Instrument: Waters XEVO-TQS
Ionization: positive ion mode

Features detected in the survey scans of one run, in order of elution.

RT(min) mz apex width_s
13.52 421.486 5.2e5 22
13.52 181.018 4.2e5 28
13.52 118.806 3.6e5 16
13.57 395.372 1.6e6 19
13.57 385.963 9.2e5 25
13.57 528.182 6.0e5 35
13.57 514.805 4.4e5 32
13.62 166.873 1.3e6 193
13.62 166.681 1.1e6 22
13.62 278.946 8.8e5 127
13.62 493.107 8.6e5 32
13.62 514.677 6.8e5 22
13.62 279.202 6.8e5 47
13.62 465.905 6.8e5 25
13.62 190.619 6.5e5 76
13.62 138.903 6.1e5 22
13.62 431.919 4.6e5 25
13.62 145.112 3.3e5 25
13.68 421.806 1.5e6 54
13.68 139.607 1.3e6 16
13.68 490.867 7.7e5 16
13.68 118.421 6.1e5 32
13.68 371.050 2.6e5 32
13.73 167.001 1.7e6 16
13.73 190.875 1.2e6 13
13.73 505.780 5.9e5 35
13.73 395.820 3.6e5 22
13.73 180.890 3.3e5 44
13.78 278.882 9.5e5 22
13.78 429.806 6.7e5 101
13.78 157.785 6.1e5 25
13.78 436.975 5.5e5 41
13.78 164.121 2.8e5 28
13.83 149.144 1.6e6 28
13.83 191.131 9.3e5 32
13.83 501.044 7.8e5 25
13.83 180.698 7.3e5 51
13.83 493.299 7.0e5 22
13.83 465.521 6.0e5 32
13.83 478.962 2.8e5 32
